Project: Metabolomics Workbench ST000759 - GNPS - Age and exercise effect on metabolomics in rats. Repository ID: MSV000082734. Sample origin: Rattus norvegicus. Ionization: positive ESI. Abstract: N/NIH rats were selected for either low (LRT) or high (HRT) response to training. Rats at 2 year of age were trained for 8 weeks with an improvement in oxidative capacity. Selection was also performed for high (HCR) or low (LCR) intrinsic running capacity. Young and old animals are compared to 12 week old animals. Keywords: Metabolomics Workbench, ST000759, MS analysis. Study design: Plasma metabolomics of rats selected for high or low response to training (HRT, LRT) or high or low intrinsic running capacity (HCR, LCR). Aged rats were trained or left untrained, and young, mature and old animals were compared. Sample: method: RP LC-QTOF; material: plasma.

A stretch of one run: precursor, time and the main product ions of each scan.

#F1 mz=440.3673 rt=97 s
Mz 81.0728 Int 6
Mz 100.1159 Int 3
Mz 110.1062 Int 5
Mz 134.0721 Int 6
Mz 145.0990 Int 8
Mz 169.0278 Int 20
Mz 187.0220 Int 15
Mz 231.2072 Int 4
Mz 277.2086 Int 8
Mz 311.0098 Int 26
Mz 328.2836 Int 22
Mz 328.3039 Int 3
Mz 363.3231 Int 10
Mz 367.0599 Int 62
Mz 377.3381 Int 5
Mz 387.3285 Int 100
Mz 405.3338 Int 88
Mz 422.2798 Int 35
Mz 423.1063 Int 5
Mz 423.1325 Int 37
Mz 423.3494 Int 8
Mz 440.3705 Int 41

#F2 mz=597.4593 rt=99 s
Mz 104.1088 Int 4
Mz 184.0737 Int 13
Mz 478.3288 Int 6
Mz 496.3397 Int 100
Mz 497.3440 Int 8
Mz 498.3416 Int 12
Mz 518.3165 Int 3
Mz 535.2874 Int 5
Mz 580.1680 Int 8
Mz 597.4617 Int 14

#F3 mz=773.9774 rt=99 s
Mz 104.1113 Int 12
Mz 184.0729 Int 6
Mz 459.2376 Int 22
Mz 459.2750 Int 4
Mz 475.2233 Int 11
Mz 496.3389 Int 7
Mz 497.3415 Int 3
Mz 510.3607 Int 4
Mz 518.3169 Int 48
Mz 534.2931 Int 100
Mz 611.1898 Int 5
Mz 714.2562 Int 3
Mz 773.9749 Int 38

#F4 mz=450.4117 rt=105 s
Mz 59.0649 Int 5
Mz 88.1127 Int 69
Mz 123.0798 Int 4
Mz 127.0868 Int 3
Mz 147.0849 Int 4
Mz 281.0552 Int 11
Mz 367.2128 Int 5
Mz 369.3092 Int 5
Mz 377.0923 Int 6
Mz 387.3347 Int 6
Mz 390.1635 Int 2
Mz 397.3149 Int 8
Mz 414.3368 Int 8
Mz 415.2351 Int 2
Mz 415.3099 Int 8
Mz 433.1514 Int 69
Mz 433.2096 Int 19
Mz 450.4154 Int 100

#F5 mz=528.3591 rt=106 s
Mz 104.1073 Int 6
Mz 161.0210 Int 2
Mz 339.2905 Int 3
Mz 345.2987 Int 2
Mz 425.2641 Int 4
Mz 469.2909 Int 39
Mz 478.3257 Int 1
Mz 498.7879 Int 1
Mz 526.6866 Int 2
Mz 528.3629 Int 100

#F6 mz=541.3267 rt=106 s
Mz 104.1069 Int 7
Mz 162.9502 Int 1
Mz 184.0723 Int 2
Mz 219.1795 Int 3
Mz 240.1019 Int 4
Mz 263.2325 Int 1
Mz 281.2476 Int 2
Mz 321.2064 Int 4
Mz 339.2855 Int 5
Mz 445.2033 Int 3
Mz 457.2069 Int 4
Mz 487.4202 Int 3
Mz 501.2272 Int 4
Mz 502.7885 Int 2
Mz 504.2571 Int 2
Mz 504.3456 Int 12
Mz 505.4173 Int 2
Mz 506.4142 Int 1
Mz 511.8000 Int 4
Mz 523.4277 Int 4
Mz 539.6130 Int 2
Mz 541.3287 Int 100

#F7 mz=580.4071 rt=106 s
Mz 104.1073 Int 3
Mz 184.0738 Int 12
Mz 504.3459 Int 6
Mz 522.3565 Int 100
Mz 580.4087 Int 19

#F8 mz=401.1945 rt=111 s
Mz 88.1114 Int 21
Mz 151.0713 Int 5
Mz 159.1148 Int 7
Mz 281.1750 Int 46
Mz 281.2014 Int 5
Mz 341.0927 Int 38
Mz 341.1101 Int 44
Mz 341.1881 Int 100
Mz 343.1743 Int 7
Mz 343.1978 Int 7
Mz 352.3229 Int 8
Mz 359.1791 Int 8
Mz 359.1941 Int 8
Mz 366.1473 Int 8

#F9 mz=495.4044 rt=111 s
Mz 145.0945 Int 6
Mz 229.0096 Int 4
Mz 237.1814 Int 5
Mz 245.2278 Int 5
Mz 317.2462 Int 10
Mz 319.1930 Int 5
Mz 341.3046 Int 4
Mz 393.3750 Int 7
Mz 417.3712 Int 12
Mz 423.3613 Int 7
Mz 431.3932 Int 9
Mz 435.1674 Int 18
Mz 441.3714 Int 22
Mz 441.4024 Int 5
Mz 442.3340 Int 6
Mz 442.3792 Int 7
Mz 459.3890 Int 45
Mz 460.3270 Int 4
Mz 477.1884 Int 4
Mz 477.3178 Int 4
Mz 477.4001 Int 87
Mz 495.4039 Int 100

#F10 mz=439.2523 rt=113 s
Mz 135.0795 Int 2
Mz 319.1950 Int 100
Mz 379.2167 Int 17
Mz 439.2483 Int 21

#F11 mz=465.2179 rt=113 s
Mz 119.0847 Int 11
Mz 131.0843 Int 8
Mz 165.0465 Int 5
Mz 167.0646 Int 7
Mz 195.0442 Int 9
Mz 197.0742 Int 11
Mz 205.1027 Int 6
Mz 213.0525 Int 18
Mz 220.1236 Int 33
Mz 222.1418 Int 5
Mz 223.1468 Int 21
Mz 225.0760 Int 5
Mz 235.1491 Int 100
Mz 237.1625 Int 28
Mz 259.0135 Int 25
Mz 281.1096 Int 19
Mz 299.1235 Int 6
Mz 313.1350 Int 16
Mz 331.1485 Int 69
Mz 409.1195 Int 9
Mz 433.1535 Int 4
Mz 448.3490 Int 8

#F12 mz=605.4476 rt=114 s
Mz 59.0640 Int 5
Mz 88.1135 Int 16
Mz 89.1198 Int 3
Mz 324.1904 Int 5
Mz 325.2125 Int 100
Mz 435.1577 Int 2
Mz 475.2297 Int 3
Mz 492.2450 Int 2
Mz 509.2944 Int 2
Mz 518.2711 Int 4
Mz 545.2137 Int 8
Mz 545.2648 Int 3
Mz 545.3401 Int 7
Mz 553.7861 Int 3
Mz 587.1631 Int 4
Mz 588.4378 Int 4

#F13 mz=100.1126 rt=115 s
Mz 53.0429 Int 5
Mz 55.0575 Int 100
Mz 83.0875 Int 77
Mz 100.1149 Int 84

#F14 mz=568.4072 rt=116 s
Mz 104.1072 Int 3
Mz 184.0732 Int 14
Mz 492.3440 Int 7
Mz 510.3553 Int 100
Mz 568.4084 Int 13

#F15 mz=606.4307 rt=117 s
Mz 104.1075 Int 5
Mz 184.0751 Int 13
Mz 502.2074 Int 2
Mz 530.3428 Int 3
Mz 530.3785 Int 3
Mz 532.3433 Int 4
Mz 547.2548 Int 2
Mz 548.3707 Int 100
Mz 550.2560 Int 2
Mz 553.4271 Int 3
Mz 589.4311 Int 6

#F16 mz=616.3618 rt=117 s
Mz 89.0581 Int 2
Mz 100.1117 Int 5
Mz 119.0848 Int 5
Mz 133.0727 Int 2
Mz 133.0860 Int 6
Mz 134.0900 Int 3
Mz 177.1099 Int 4
Mz 178.1141 Int 4
Mz 179.1162 Int 2
Mz 372.2424 Int 2
Mz 415.2560 Int 4
Mz 416.2589 Int 17
Mz 417.2589 Int 20
Mz 451.2213 Int 2
Mz 453.2407 Int 2
Mz 517.2549 Int 13
Mz 517.2844 Int 2
Mz 532.3403 Int 2
Mz 557.1671 Int 4
Mz 599.4604 Int 4
Mz 614.5369 Int 1
Mz 616.3607 Int 100

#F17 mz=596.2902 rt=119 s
Mz 88.1136 Int 23
Mz 104.1078 Int 2
Mz 132.1366 Int 2
Mz 184.0762 Int 3
Mz 185.0785 Int 4
Mz 279.0063 Int 3
Mz 430.3697 Int 3
Mz 467.0455 Int 3
Mz 476.2388 Int 7
Mz 492.3432 Int 9
Mz 507.2574 Int 3
Mz 515.4389 Int 2
Mz 536.2783 Int 4
Mz 536.3068 Int 2
Mz 548.3011 Int 2
Mz 560.4688 Int 7
Mz 561.4803 Int 4
Mz 566.2863 Int 2
Mz 578.4797 Int 10
Mz 578.5057 Int 3
Mz 579.1741 Int 13
Mz 596.2856 Int 100

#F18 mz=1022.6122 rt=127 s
Mz 433.1525 Int 5
Mz 492.3447 Int 100
Mz 534.2734 Int 12
Mz 1022.6086 Int 20

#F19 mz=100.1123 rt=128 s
Mz 53.0434 Int 3
Mz 55.0577 Int 100
Mz 83.0878 Int 67
Mz 100.1148 Int 80

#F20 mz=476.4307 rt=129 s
Mz 100.1130 Int 9
Mz 195.1235 Int 2
Mz 295.1951 Int 59
Mz 296.1979 Int 100
Mz 314.2048 Int 4
Mz 315.1609 Int 2
Mz 355.2192 Int 10
Mz 355.2578 Int 3
Mz 356.2203 Int 25
Mz 356.2558 Int 15
Mz 416.2476 Int 2
Mz 416.2763 Int 9
Mz 423.3547 Int 2
Mz 441.3319 Int 2
Mz 459.2881 Int 2
Mz 476.4325 Int 45

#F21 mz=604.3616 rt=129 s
Mz 73.0828 Int 1
Mz 74.0992 Int 9
Mz 104.1065 Int 1
Mz 116.1068 Int 1
Mz 116.1419 Int 2
Mz 119.0862 Int 1
Mz 146.9830 Int 5
Mz 184.0721 Int 2
Mz 267.0129 Int 2
Mz 341.2997 Int 5
Mz 397.1974 Int 2
Mz 487.2814 Int 16
Mz 510.3013 Int 1
Mz 531.2670 Int 1
Mz 531.2768 Int 3
Mz 544.3019 Int 1
Mz 546.3531 Int 42
Mz 587.2355 Int 3
Mz 587.2598 Int 1
Mz 604.3651 Int 100

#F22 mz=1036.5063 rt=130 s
Mz 119.0870 Int 3
Mz 263.1300 Int 2
Mz 397.2045 Int 5
Mz 411.1813 Int 4
Mz 531.2756 Int 100
Mz 547.2718 Int 6
Mz 548.3006 Int 47
Mz 1036.5081 Int 41

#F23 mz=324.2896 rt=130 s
Mz 84.0845 Int 4
Mz 101.0583 Int 6
Mz 127.0891 Int 8
Mz 137.0510 Int 3
Mz 223.1003 Int 4
Mz 223.1134 Int 23
Mz 223.1604 Int 6
Mz 264.2553 Int 9
Mz 265.1624 Int 9
Mz 279.0970 Int 11
Mz 282.1770 Int 10
Mz 307.2601 Int 14
Mz 324.2911 Int 100

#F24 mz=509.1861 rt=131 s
Mz 104.1083 Int 28
Mz 117.0070 Int 8
Mz 147.0164 Int 7
Mz 147.1224 Int 9
Mz 184.0757 Int 7
Mz 223.0580 Int 8
Mz 279.1151 Int 8
Mz 321.0256 Int 23
Mz 323.0265 Int 8
Mz 335.1841 Int 15
Mz 379.0975 Int 19
Mz 379.1208 Int 5
Mz 380.0944 Int 9
Mz 380.1112 Int 14
Mz 393.0742 Int 7
Mz 397.0656 Int 16
Mz 436.1660 Int 25
Mz 453.1201 Int 57
Mz 473.3830 Int 6
Mz 491.4071 Int 8
Mz 492.2296 Int 100
Mz 492.3039 Int 6

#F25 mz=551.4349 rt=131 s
Mz 119.0867 Int 15
Mz 120.0887 Int 13
Mz 121.0912 Int 3
Mz 133.0642 Int 3
Mz 134.0685 Int 2
Mz 235.1476 Int 3
Mz 263.1296 Int 2
Mz 264.1304 Int 3
Mz 265.1291 Int 3
Mz 266.1367 Int 2
Mz 295.1954 Int 98
Mz 309.1226 Int 2
Mz 313.2028 Int 3
Mz 379.0998 Int 3
Mz 399.2070 Int 3
Mz 400.2140 Int 3
Mz 414.1872 Int 2
Mz 491.2196 Int 7
Mz 533.2759 Int 4
Mz 534.2833 Int 100
Mz 551.4344 Int 54

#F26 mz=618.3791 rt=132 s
Mz 88.1128 Int 24
Mz 119.0845 Int 1
Mz 531.2776 Int 3
Mz 558.4406 Int 1
Mz 618.3789 Int 100

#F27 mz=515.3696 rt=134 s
Mz 59.0613 Int 1
Mz 100.1139 Int 1
Mz 119.0851 Int 2
Mz 135.0797 Int 1
Mz 247.1664 Int 16
Mz 265.1784 Int 24
Mz 273.1823 Int 10
Mz 281.0522 Int 2
Mz 282.0528 Int 1
Mz 291.1896 Int 8
Mz 323.2302 Int 3
Mz 395.2530 Int 4
Mz 411.1799 Int 5
Mz 415.2145 Int 3
Mz 416.2301 Int 1
Mz 455.1754 Int 7
Mz 455.2054 Int 1
Mz 455.2401 Int 1
Mz 455.3109 Int 3
Mz 456.3203 Int 1
Mz 497.3246 Int 2
Mz 515.3729 Int 100

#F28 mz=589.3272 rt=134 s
Mz 59.0631 Int 12
Mz 531.2742 Int 1
Mz 587.4406 Int 1
Mz 589.3278 Int 100

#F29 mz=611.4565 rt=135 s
Mz 184.0719 Int 14
Mz 279.2329 Int 5
Mz 280.2374 Int 3
Mz 295.1949 Int 47
Mz 313.2129 Int 3
Mz 355.2181 Int 2
Mz 404.3592 Int 3
Mz 506.3643 Int 6
Mz 524.3698 Int 100
Mz 551.4327 Int 54
Mz 558.4614 Int 8
Mz 576.4713 Int 19
Mz 593.4706 Int 2
Mz 594.4823 Int 17

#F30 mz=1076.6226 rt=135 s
Mz 487.2775 Int 10
Mz 546.3544 Int 100
Mz 819.5603 Int 2
Mz 820.5740 Int 3
Mz 1076.6224 Int 44

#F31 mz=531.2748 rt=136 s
Mz 65.0393 Int 1
Mz 86.1012 Int 1
Mz 104.1117 Int 2
Mz 119.0854 Int 36
Mz 133.0637 Int 5
Mz 135.0766 Int 2
Mz 171.1152 Int 1
Mz 181.1088 Int 1
Mz 235.1478 Int 4
Mz 243.0979 Int 1
Mz 263.1303 Int 3
Mz 279.1283 Int 1
Mz 292.3025 Int 1
Mz 307.1195 Int 2
Mz 341.3202 Int 1
Mz 342.3203 Int 2
Mz 397.1955 Int 7
Mz 411.1768 Int 4
Mz 471.2851 Int 2
Mz 471.3138 Int 2
Mz 472.3051 Int 16
Mz 531.2734 Int 100

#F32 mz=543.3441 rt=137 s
Mz 86.0998 Int 1
Mz 104.1080 Int 6
Mz 136.9302 Int 1
Mz 162.9432 Int 1
Mz 184.0759 Int 1
Mz 240.0854 Int 1
Mz 260.9246 Int 1
Mz 286.9461 Int 1
Mz 341.3067 Int 3
Mz 343.6606 Int 1
Mz 346.9666 Int 1
Mz 373.1996 Int 1
Mz 447.2274 Int 1
Mz 447.2776 Int 1
Mz 459.2255 Int 2
Mz 503.2512 Int 2
Mz 504.7960 Int 1
Mz 506.2937 Int 3
Mz 506.3594 Int 10
Mz 513.8040 Int 4
Mz 525.3714 Int 1
Mz 543.3428 Int 100

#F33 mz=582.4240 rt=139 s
Mz 104.1078 Int 2
Mz 184.0741 Int 11
Mz 506.3612 Int 7
Mz 524.3721 Int 100
Mz 582.4254 Int 13

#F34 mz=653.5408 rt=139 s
Mz 59.0631 Int 12
Mz 184.0717 Int 5
Mz 185.0688 Int 1
Mz 185.0836 Int 2
Mz 186.0786 Int 1
Mz 259.1711 Int 2
Mz 477.3676 Int 2
Mz 523.1599 Int 1
Mz 524.3659 Int 6
Mz 524.7704 Int 1
Mz 525.3765 Int 7
Mz 546.3494 Int 5
Mz 547.3796 Int 1
Mz 580.2335 Int 1
Mz 593.3271 Int 6
Mz 600.4684 Int 1
Mz 636.3007 Int 6
Mz 636.4921 Int 7
Mz 653.5499 Int 100

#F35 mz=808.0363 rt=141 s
Mz 487.2772 Int 24
Mz 546.3516 Int 100
Mz 808.0329 Int 29

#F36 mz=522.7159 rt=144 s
Mz 86.0998 Int 5
Mz 88.1129 Int 29
Mz 104.1089 Int 34
Mz 125.0020 Int 11
Mz 166.0625 Int 8
Mz 184.0719 Int 100
Mz 341.3026 Int 5
Mz 358.6641 Int 5
Mz 459.2147 Int 35
Mz 469.4019 Int 10
Mz 469.4141 Int 8
Mz 487.4144 Int 4
Mz 491.7991 Int 12
Mz 500.7917 Int 4
Mz 501.3053 Int 14
Mz 504.3570 Int 20
Mz 504.4053 Int 17
Mz 505.2393 Int 8
Mz 505.4135 Int 29
Mz 506.3559 Int 18
Mz 507.3607 Int 4
Mz 520.6722 Int 4

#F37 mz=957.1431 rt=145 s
Mz 104.1083 Int 7
Mz 341.3182 Int 1
Mz 487.2796 Int 10
Mz 524.3781 Int 2
Mz 546.3515 Int 38
Mz 547.3474 Int 2
Mz 562.3131 Int 1
Mz 562.3416 Int 1
Mz 786.4809 Int 3
Mz 786.5046 Int 1
Mz 816.0181 Int 19
Mz 816.4846 Int 1
Mz 901.4460 Int 2
Mz 901.4698 Int 4
Mz 957.1428 Int 100

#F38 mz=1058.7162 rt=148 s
Mz 104.1059 Int 3
Mz 341.3080 Int 3
Mz 421.2596 Int 5
Mz 464.3125 Int 3
Mz 482.3249 Int 10
Mz 484.3286 Int 3
Mz 488.2862 Int 4
Mz 524.3831 Int 9
Mz 525.3984 Int 3
Mz 546.3522 Int 18
Mz 547.3473 Int 3
Mz 547.3646 Int 5
Mz 562.3095 Int 10
Mz 617.4746 Int 3
Mz 618.4673 Int 7
Mz 654.3240 Int 3
Mz 957.5035 Int 11
Mz 998.6202 Int 7
Mz 998.6693 Int 4
Mz 1027.6692 Int 3
Mz 1047.7300 Int 4
Mz 1058.7156 Int 100

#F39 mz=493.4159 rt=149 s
Mz 59.0675 Int 11
Mz 102.1278 Int 9
Mz 124.9996 Int 7
Mz 211.0632 Int 6
Mz 215.1444 Int 11
Mz 223.0537 Int 21
Mz 279.1093 Int 7
Mz 308.1183 Int 10
Mz 313.1919 Int 7
Mz 321.0273 Int 32
Mz 335.1732 Int 20
Mz 363.1768 Int 14
Mz 364.1761 Int 14
Mz 377.1015 Int 16
Mz 420.2382 Int 9
Mz 433.1516 Int 100
Mz 433.2220 Int 9
Mz 434.2741 Int 26
Mz 475.3723 Int 10
Mz 476.2771 Int 18
Mz 476.3064 Int 46
Mz 493.4165 Int 83

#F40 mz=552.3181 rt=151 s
Mz 88.1146 Int 32
Mz 100.1131 Int 1
Mz 104.1041 Int 5
Mz 127.0040 Int 1
Mz 184.0755 Int 15
Mz 185.0784 Int 6
Mz 186.0739 Int 1
Mz 235.1515 Int 4
Mz 327.3037 Int 1
Mz 331.1498 Int 6
Mz 492.2066 Int 2
Mz 534.3911 Int 10
Mz 535.2722 Int 4
Mz 552.3255 Int 100

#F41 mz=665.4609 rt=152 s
Mz 83.0949 Int 1
Mz 100.1130 Int 25
Mz 184.0734 Int 11
Mz 185.0758 Int 3
Mz 219.1688 Int 1
Mz 446.1605 Int 3
Mz 447.1631 Int 6
Mz 447.1765 Int 1
Mz 544.2029 Int 1
Mz 561.2268 Int 2
Mz 581.2409 Int 8
Mz 582.2631 Int 2
Mz 583.2290 Int 1
Mz 605.2498 Int 1
Mz 605.3765 Int 1
Mz 637.2847 Int 2
Mz 637.3060 Int 7
Mz 638.3068 Int 11
Mz 654.3261 Int 5
Mz 655.3384 Int 1
Mz 659.2843 Int 3
Mz 665.4635 Int 100

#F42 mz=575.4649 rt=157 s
Mz 121.0978 Int 2
Mz 267.2196 Int 2
Mz 279.2265 Int 4
Mz 283.2150 Int 2
Mz 389.3437 Int 4
Mz 403.3567 Int 16
Mz 425.3456 Int 2
Mz 439.3601 Int 4
Mz 461.3761 Int 4
Mz 475.3791 Int 7
Mz 493.3509 Int 3
Mz 515.1207 Int 2
Mz 515.2729 Int 2
Mz 515.3468 Int 5
Mz 515.3782 Int 2
Mz 521.4316 Int 6
Mz 531.2881 Int 5
Mz 539.4235 Int 3
Mz 539.4511 Int 7
Mz 557.3297 Int 2
Mz 557.4532 Int 41
Mz 575.4637 Int 100

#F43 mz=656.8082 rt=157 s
Mz 337.0268 Int 3
Mz 393.0828 Int 2
Mz 394.0968 Int 2
Mz 395.0921 Int 3
Mz 471.1239 Int 2
Mz 525.1826 Int 9
Mz 526.1854 Int 4
Mz 527.1861 Int 8
Mz 581.2432 Int 35
Mz 582.2490 Int 10
Mz 583.2457 Int 36
Mz 637.3047 Int 89
Mz 638.3004 Int 3
Mz 639.3114 Int 100
Mz 640.3066 Int 4
Mz 648.2952 Int 4
Mz 654.3314 Int 13
Mz 656.8109 Int 26

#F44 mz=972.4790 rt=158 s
Mz 525.1800 Int 3
Mz 581.2427 Int 16
Mz 637.3060 Int 100
Mz 654.3323 Int 28
Mz 972.4808 Int 24

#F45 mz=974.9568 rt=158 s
Mz 525.1868 Int 2
Mz 581.2438 Int 15
Mz 582.2455 Int 2
Mz 637.3064 Int 100
Mz 638.3083 Int 9
Mz 639.3099 Int 5
Mz 640.3129 Int 6
Mz 654.3322 Int 16
Mz 655.3307 Int 3
Mz 659.2889 Int 67
Mz 966.4374 Int 8
Mz 974.9593 Int 76

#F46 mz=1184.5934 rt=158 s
Mz 119.0856 Int 2
Mz 397.2009 Int 5
Mz 411.1817 Int 3
Mz 531.2738 Int 100
Mz 548.3031 Int 11
Mz 637.3030 Int 8
Mz 654.3361 Int 3
Mz 1184.5984 Int 45

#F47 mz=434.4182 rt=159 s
Mz 88.0761 Int 4
Mz 88.1136 Int 85
Mz 100.1133 Int 3
Mz 172.1024 Int 6
Mz 399.3246 Int 42
Mz 417.1716 Int 12
Mz 417.2057 Int 19
Mz 417.2270 Int 5
Mz 434.4228 Int 100

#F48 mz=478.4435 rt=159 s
Mz 88.1135 Int 100
Mz 91.0561 Int 3
Mz 193.0736 Int 3
Mz 371.0927 Int 7
Mz 443.3461 Int 8
Mz 461.2913 Int 13
Mz 461.3504 Int 3
Mz 478.4477 Int 79

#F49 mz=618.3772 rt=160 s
Mz 88.0785 Int 2
Mz 88.1138 Int 29
Mz 119.0888 Int 2
Mz 307.1112 Int 2
Mz 337.2391 Int 1
Mz 338.2433 Int 1
Mz 397.2031 Int 2
Mz 531.2781 Int 8
Mz 618.3769 Int 100

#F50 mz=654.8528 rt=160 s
Mz 337.0250 Int 5
Mz 393.0875 Int 5
Mz 469.1176 Int 3
Mz 525.1815 Int 14
Mz 526.1856 Int 3
Mz 581.2434 Int 53
Mz 582.2480 Int 14
Mz 637.3055 Int 100
Mz 638.3109 Int 46

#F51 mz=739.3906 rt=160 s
Mz 60.0844 Int 3
Mz 100.1130 Int 5
Mz 102.0921 Int 5
Mz 102.1290 Int 100
Mz 103.1306 Int 17
Mz 581.2350 Int 7
Mz 582.2462 Int 18
Mz 637.3055 Int 15
Mz 638.3094 Int 61
Mz 659.3065 Int 4
Mz 660.2948 Int 4
Mz 679.4612 Int 3

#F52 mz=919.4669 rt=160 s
Mz 282.2821 Int 5
Mz 283.2924 Int 2
Mz 307.1212 Int 3
Mz 526.1766 Int 2
Mz 531.2743 Int 47
Mz 548.3040 Int 4
Mz 581.2413 Int 26
Mz 582.2495 Int 17
Mz 637.3067 Int 100
Mz 638.3088 Int 81
Mz 654.3255 Int 21
Mz 659.2792 Int 4
Mz 659.2958 Int 4
Mz 859.3144 Int 3
Mz 919.4697 Int 6

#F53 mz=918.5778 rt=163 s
Mz 184.0711 Int 2
Mz 282.2792 Int 3
Mz 525.1815 Int 7
Mz 581.2397 Int 22
Mz 637.3036 Int 87
Mz 858.3661 Int 3
Mz 918.5789 Int 100

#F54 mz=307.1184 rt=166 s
Mz 88.1116 Int 3
Mz 98.9761 Int 44
Mz 102.1334 Int 3
Mz 111.0494 Int 10
Mz 133.0640 Int 15
Mz 182.1306 Int 9
Mz 187.0067 Int 9
Mz 187.0291 Int 100
Mz 247.0510 Int 36
Mz 247.0823 Int 46
Mz 262.9898 Int 16
Mz 262.9995 Int 5
Mz 289.2320 Int 22
Mz 307.1147 Int 17

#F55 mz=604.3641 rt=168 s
Mz 74.0980 Int 17
Mz 88.1149 Int 3
Mz 119.0802 Int 2
Mz 133.0656 Int 1
Mz 263.1260 Int 1
Mz 323.2744 Int 10
Mz 324.2797 Int 3
Mz 531.2669 Int 15
Mz 531.2905 Int 6
Mz 546.3566 Int 2
Mz 604.3594 Int 100

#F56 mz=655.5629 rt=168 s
Mz 59.0629 Int 3
Mz 525.1790 Int 3
Mz 526.1817 Int 6
Mz 581.2382 Int 5
Mz 582.2449 Int 29
Mz 638.3069 Int 100
Mz 655.5639 Int 27

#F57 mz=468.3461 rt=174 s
Mz 62.0642 Int 3
Mz 71.0881 Int 3
Mz 89.0615 Int 8
Mz 100.1155 Int 7
Mz 133.0872 Int 15
Mz 151.1046 Int 8
Mz 177.1123 Int 22
Mz 239.1536 Int 11
Mz 283.1739 Int 100
Mz 314.3228 Int 6
Mz 327.3092 Int 4
Mz 405.3486 Int 12
Mz 405.3710 Int 29
Mz 408.3018 Int 9
Mz 415.3539 Int 78
Mz 433.0610 Int 10
Mz 433.3668 Int 55
Mz 433.3842 Int 9
Mz 450.3207 Int 7
Mz 451.3458 Int 22
Mz 451.3707 Int 57
Mz 468.3468 Int 48

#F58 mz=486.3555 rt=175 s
Mz 88.1139 Int 31
Mz 100.1119 Int 11
Mz 486.3552 Int 100

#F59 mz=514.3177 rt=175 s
Mz 83.0877 Int 5
Mz 88.1180 Int 4
Mz 100.1115 Int 19
Mz 100.1275 Int 2
Mz 119.0871 Int 10
Mz 135.0578 Int 4
Mz 197.0780 Int 3
Mz 241.2360 Int 1
Mz 403.0277 Int 28
Mz 415.1855 Int 5
Mz 415.2242 Int 6
Mz 454.1805 Int 2
Mz 461.4070 Int 5
Mz 479.1000 Int 18
Mz 497.0994 Int 4
Mz 497.1214 Int 9
Mz 514.3233 Int 100

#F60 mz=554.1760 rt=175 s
Mz 73.0491 Int 3
Mz 207.0320 Int 12
Mz 223.0630 Int 28
Mz 266.9990 Int 23
Mz 281.0508 Int 25
Mz 297.0818 Int 6
Mz 341.0180 Int 4
Mz 355.0701 Int 76
Mz 371.1005 Int 100
Mz 429.0905 Int 2
Mz 445.1206 Int 3
Mz 519.1416 Int 5
Mz 537.1475 Int 9
Mz 554.1725 Int 26

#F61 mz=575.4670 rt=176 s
Mz 243.1701 Int 2
Mz 271.2026 Int 2
Mz 279.1152 Int 3
Mz 279.2304 Int 2
Mz 335.1664 Int 2
Mz 335.1872 Int 3
Mz 377.0952 Int 14
Mz 389.3398 Int 2
Mz 389.3482 Int 3
Mz 403.3555 Int 8
Mz 415.3047 Int 3
Mz 433.1558 Int 58
Mz 441.3578 Int 2
Mz 503.4225 Int 2
Mz 507.2195 Int 5
Mz 515.3320 Int 2
Mz 521.4343 Int 6
Mz 539.4421 Int 10
Mz 557.3853 Int 2
Mz 557.4547 Int 33
Mz 558.4572 Int 2
Mz 575.4609 Int 100

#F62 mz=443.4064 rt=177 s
Mz 88.1147 Int 5
Mz 119.0914 Int 3
Mz 125.1337 Int 4
Mz 135.1131 Int 6
Mz 155.1015 Int 4
Mz 179.1288 Int 3
Mz 197.1582 Int 4
Mz 263.2383 Int 5
Mz 279.2654 Int 8
Mz 283.2635 Int 4
Mz 291.2579 Int 4
Mz 309.2075 Int 14
Mz 309.2363 Int 4
Mz 323.2266 Int 100
Mz 328.2903 Int 6
Mz 383.2317 Int 3
Mz 383.2520 Int 14
Mz 383.2842 Int 8
Mz 389.3810 Int 6
Mz 407.3865 Int 44
Mz 425.4012 Int 12
Mz 443.4114 Int 7

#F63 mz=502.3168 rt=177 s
Mz 88.1136 Int 25
Mz 133.0640 Int 2
Mz 133.0860 Int 3
Mz 303.1534 Int 2
Mz 502.3127 Int 100
